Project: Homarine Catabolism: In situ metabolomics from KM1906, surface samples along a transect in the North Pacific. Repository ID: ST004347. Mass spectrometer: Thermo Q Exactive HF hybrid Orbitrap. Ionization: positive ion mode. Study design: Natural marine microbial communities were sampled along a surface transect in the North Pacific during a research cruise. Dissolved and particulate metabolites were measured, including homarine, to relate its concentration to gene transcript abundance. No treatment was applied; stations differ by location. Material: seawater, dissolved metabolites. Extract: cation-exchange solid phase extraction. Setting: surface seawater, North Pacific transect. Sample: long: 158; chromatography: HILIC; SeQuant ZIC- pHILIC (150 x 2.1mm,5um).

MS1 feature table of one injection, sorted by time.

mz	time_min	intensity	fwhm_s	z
315.149	1.98	4.2e4	8	-
225.110	1.98	4.0e4	6	-
234.185	1.98	3.3e4	24	-
299.162	1.98	2.5e4	13	-
120.056	1.98	2.2e4	11	-
121.086	2.00	7.1e4	6	-
85.065	2.00	4.7e4	11	-
172.039	2.00	4.5e4	6	-
150.085	2.00	2.9e4	9	-
88.096	2.00	2.7e4	18	-
288.113	2.00	2.5e4	17	-
285.147	2.00	2.4e4	10	-
199.049	2.00	2.3e4	8	-
153.102	2.01	4.1e4	24	-
195.113	2.01	2.5e4	15	-
211.087	2.01	2.0e4	6	-
220.154	2.03	5.2e4	10	-
279.134	2.03	2.7e4	6	-
399.109	2.03	2.6e4	7	-
178.086	2.03	2.5e4	11	-
338.056	2.03	2.4e4	7	-
342.107	2.04	4.4e4	257	-
113.060	2.04	3.2e4	16	-
131.086	2.04	2.5e4	6	-
145.076	2.04	2.4e4	12	-
286.012	2.06	8.0e4	9	-
207.092	2.06	3.8e4	8	-
105.045	2.06	2.9e4	5	-
177.102	2.06	2.3e4	5	-
388.212	2.06	2.3e4	13	-
513.134	2.07	6.2e4	7	-
312.229	2.07	3.9e4	15	-
183.055	2.07	3.8e4	12	-
181.134	2.07	3.8e4	7	-
296.141	2.07	3.1e4	10	-
521.359	2.07	2.8e4	9	-
185.128	2.07	2.3e4	19	-
160.097	2.07	2.2e4	7	-
343.295	2.09	5.7e4	21	-
127.039	2.09	5.2e4	6	-
218.048	2.09	4.4e4	5	-
244.064	2.09	3.7e4	5	-
278.196	2.09	2.3e4	4	-
127.112	2.09	2.2e4	13	-
453.344	2.09	2.2e4	7	-
490.058	2.11	6.1e4	8	-
435.089	2.11	5.5e4	4	-
452.116	2.11	5.2e4	5	-
160.076	2.11	4.5e4	13	-
235.075	2.11	3.8e4	4	-
466.982	2.11	3.7e4	7	-
264.115	2.11	3.2e4	5	-
155.070	2.11	3.0e4	35	-
264.065	2.11	2.7e4	15	-
150.027	2.11	2.5e4	13	-
75.094	2.11	2.2e4	10	-
116.053	2.11	2.2e4	15	-
179.118	2.11	2.1e4	13	-
191.128	2.11	1.7e4	7	-
359.208	2.11	1.7e4	4	-
182.139	2.12	7.1e4	6	-
384.358	2.12	4.1e4	22	-
275.233	2.12	4.1e4	7	-
177.112	2.12	3.8e4	6	-
274.212	2.12	3.8e4	8	-
440.044	2.12	3.4e4	4	-
157.097	2.12	2.8e4	7	-
468.076	2.12	2.7e4	4	-
343.154	2.12	2.2e4	12	-
115.089	2.14	6.9e4	7	-
240.181	2.14	6.6e4	7	-
143.118	2.15	8.6e4	8	-
236.037	2.15	4.4e4	6	-
69.045	2.15	2.3e4	13	-
240.170	2.15	2.0e4	7	-
134.060	2.17	7.9e4	7	-
184.097	2.17	4.6e4	11	-
122.060	2.17	4.3e4	13	-
234.170	2.17	3.7e4	17	-
215.139	2.17	3.5e4	15	-
211.076	2.17	2.6e4	4	-
130.123	2.17	2.0e4	5	-
267.960	2.18	8.3e4	6	-
269.958	2.18	7.8e4	6	-
113.079	2.18	3.0e4	13	-
203.984	2.18	1.8e4	7	-
230.970	2.20	5.4e4	6	-
181.076	2.20	5.0e4	11	-
136.100	2.20	4.8e4	9	-
181.026	2.20	4.7e4	4	-
255.075	2.20	2.2e4	17	-
251.081	2.22	5.1e4	7	-
254.046	2.22	4.9e4	8	-
271.996	2.22	4.3e4	6	-
129.102	2.22	4.0e4	14	-
210.106	2.22	3.7e4	4	-
262.144	2.22	2.5e4	20	-
463.229	2.22	2.2e4	7	-
133.076	2.22	2.1e4	4	-
172.076	2.23	7.3e4	7	-
105.045	2.23	3.2e4	9	-
243.134	2.23	2.8e4	9	-
347.181	2.23	2.8e4	7	-
167.118	2.23	2.5e4	9	-
71.050	2.23	2.1e4	48	-
258.279	2.23	2.1e4	8	-
169.102	2.25	8.6e4	4	-
223.087	2.25	8.4e4	9	-
227.139	2.25	7.7e4	5	-
141.091	2.25	7.5e4	5	-
99.044	2.25	7.5e4	5	-
213.066	2.25	7.5e4	5	-
290.207	2.25	7.1e4	5	-
139.087	2.25	6.6e4	10	-
137.071	2.25	6.4e4	7	-
133.086	2.25	6.1e4	4	-
216.066	2.25	6.0e4	5	-
229.118	2.25	5.9e4	6	-
157.086	2.25	5.8e4	5	-
264.180	2.25	5.8e4	6	-
142.086	2.25	5.7e4	17	-
197.128	2.25	5.6e4	7	-
195.113	2.25	5.5e4	9	-
208.097	2.25	5.1e4	7	-
127.087	2.25	5.0e4	8	-
209.128	2.25	5.0e4	5	-
183.113	2.25	4.7e4	14	-
202.086	2.25	4.5e4	4	-
346.175	2.25	4.3e4	8	-
181.097	2.25	4.3e4	13	-
225.135	2.25	3.9e4	5	-
237.123	2.25	3.9e4	5	-
180.066	2.25	3.8e4	7	-
140.071	2.25	3.7e4	11	-
167.082	2.25	3.7e4	7	-
182.081	2.25	3.6e4	9	-
213.123	2.25	3.6e4	5	-
173.117	2.25	3.6e4	18	-
159.102	2.25	3.4e4	5	-
178.086	2.25	3.3e4	12	-
141.102	2.25	2.8e4	22	-
149.071	2.25	2.6e4	10	-
83.050	2.25	2.5e4	10	-
119.086	2.25	2.4e4	18	-
164.070	2.25	2.4e4	12	-
187.050	2.26	8.7e4	29	-
185.117	2.26	8.6e4	5	-
242.045	2.26	8.5e4	5	-
163.050	2.26	7.5e4	10	-
211.108	2.26	7.3e4	5	-
172.058	2.26	7.0e4	3	-
172.097	2.26	6.8e4	7	-
256.165	2.26	6.0e4	5	-
315.158	2.26	6.0e4	5	-
139.075	2.26	5.8e4	5	-
173.081	2.26	5.3e4	3	-
166.050	2.26	5.1e4	7	-
266.081	2.26	4.9e4	6	-
216.123	2.26	4.9e4	9	-
161.071	2.26	4.7e4	10	-
169.097	2.26	4.6e4	7	-
198.113	2.26	4.5e4	16	-
179.081	2.26	4.1e4	5	-
244.154	2.26	4.1e4	24	-
245.150	2.26	4.1e4	5	-
210.112	2.26	4.0e4	7	-
224.966	2.26	4.0e4	4	-
82.066	2.26	3.9e4	7	-
212.128	2.26	3.9e4	10	-
236.128	2.26	3.9e4	4	-
222.112	2.26	3.8e4	32	-
193.134	2.26	3.8e4	8	-
94.029	2.26	3.5e4	7	-
191.083	2.26	3.4e4	13	-
213.160	2.26	3.4e4	11	-
304.175	2.26	3.2e4	36	-
225.123	2.26	3.2e4	14	-
421.093	2.26	3.1e4	6	-
128.050	2.26	3.1e4	4	-
139.050	2.26	3.0e4	10	-
129.091	2.26	2.9e4	20	-
159.113	2.26	2.9e4	9	-
135.080	2.26	2.5e4	8	-
147.080	2.26	2.4e4	55	-
199.050	2.28	5.7e4	12	-
173.128	2.28	4.0e4	11	-
125.082	2.28	3.6e4	10	-
191.111	2.28	3.6e4	28	-
158.081	2.28	3.5e4	9	-
315.301	2.29	5.9e4	15	-
139.018	2.29	4.6e4	24	-
105.045	2.29	3.2e4	9	-
97.992	2.29	2.4e4	21	-
339.088	2.29	2.2e4	124	-
144.927	2.31	3.0e4	32	-
208.934	2.31	2.4e4	120	-
104.107	2.31	2.0e4	5	-
136.112	2.31	2.0e4	106	-
101.108	2.31	1.7e4	6	-
329.280	2.33	4.1e4	19	-
